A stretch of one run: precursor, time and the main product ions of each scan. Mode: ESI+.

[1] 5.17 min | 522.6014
m/z & RelativeIntensity % \\
69.0687 & 49 \\
283.0319 & 54 \\
323.2168 & 37 \\
429.3673 & 38 \\
433.0846 & 100 \\

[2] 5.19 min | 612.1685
m/z & RelativeIntensity % \\
223.0625 & 51 \\
281.0515 & 76 \\
282.0523 & 9 \\
297.0815 & 98 \\
355.0681 & 100 \\
356.0730 & 16 \\
371.1020 & 72 \\
372.0973 & 10 \\
429.0600 & 11 \\
489.0531 & 10 \\

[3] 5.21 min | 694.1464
m/z & RelativeIntensity % \\
375.2558 & 11 \\
385.2797 & 6 \\
552.1745 & 6 \\
600.0867 & 5 \\
694.1404 & 100 \\

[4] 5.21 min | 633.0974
m/z & RelativeIntensity % \\
633.0942 & 100 \\
633.4487 & 12 \\

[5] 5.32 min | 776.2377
m/z & RelativeIntensity % \\
149.0450 & 12 \\
223.0638 & 28 \\
281.0513 & 35 \\
297.0853 & 12 \\
341.0176 & 41 \\
355.0696 & 100 \\
356.0683 & 9 \\
371.1017 & 44 \\
429.0888 & 36 \\
445.1203 & 18 \\

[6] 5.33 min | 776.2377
m/z & RelativeIntensity % \\
223.0623 & 22 \\
281.0521 & 29 \\
297.0829 & 21 \\
355.0704 & 38 \\
371.1011 & 100 \\
372.1020 & 16 \\
429.0885 & 49 \\
445.1203 & 44 \\
503.1075 & 33 \\
776.2335 & 19 \\

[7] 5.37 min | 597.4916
m/z & RelativeIntensity % \\
109.1001 & 14 \\
119.0875 & 15 \\
171.1151 & 11 \\
223.0635 & 26 \\
282.0530 & 14 \\
283.0512 & 18 \\
313.2749 & 22 \\
489.0520 & 18 \\
521.1349 & 9 \\
597.4870 & 100 \\

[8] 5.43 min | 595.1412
m/z & RelativeIntensity % \\
73.0467 & 66 \\
207.0325 & 44 \\
223.0643 & 31 \\
275.1151 & 9 \\
281.0526 & 100 \\
282.0505 & 15 \\
282.0966 & 9 \\
343.0144 & 16 \\
355.0705 & 57 \\
356.0730 & 18 \\

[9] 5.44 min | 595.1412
m/z & RelativeIntensity % \\
208.0314 & 11 \\
223.0637 & 36 \\
266.9957 & 10 \\
281.0526 & 67 \\
282.0457 & 14 \\
297.0866 & 39 \\
297.1703 & 6 \\
355.0707 & 100 \\
429.0871 & 13 \\
518.0444 & 10 \\

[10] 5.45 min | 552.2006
m/z & RelativeIntensity % \\
73.0469 & 32 \\
207.0319 & 15 \\
221.0840 & 19 \\
223.0637 & 33 \\
224.0640 & 10 \\
266.9991 & 31 \\
281.0503 & 37 \\
341.0177 & 30 \\
355.0694 & 100 \\
356.0688 & 17 \\

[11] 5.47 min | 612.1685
m/z & RelativeIntensity % \\
223.0636 & 44 \\
281.0512 & 100 \\
282.0515 & 11 \\
297.0818 & 88 \\
298.0802 & 7 \\
355.0705 & 100 \\
356.0702 & 12 \\
371.0995 & 25 \\
489.0556 & 6 \\
505.0877 & 5 \\

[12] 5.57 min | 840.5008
m/z & RelativeIntensity % \\
86.0941 & 2 \\
120.9273 & 3 \\
184.0739 & 2 \\
208.1452 & 2 \\
419.4813 & 2 \\
658.4220 & 1 \\
781.4197 & 12 \\
782.4229 & 2 \\
840.4935 & 100 \\

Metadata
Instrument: 6560 Q-TOF LC/MS
Preparation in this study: Lipid extraction of zebrafish liver; LC-MS/MS on an Agilent 6560 ion mobility Q-TOF, MS2 acquisition of pooled QC samples.
Study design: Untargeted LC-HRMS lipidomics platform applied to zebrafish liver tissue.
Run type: pooled QC
Data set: Lipidomics of zebrafish liver tissues
Keywords: lipidomics
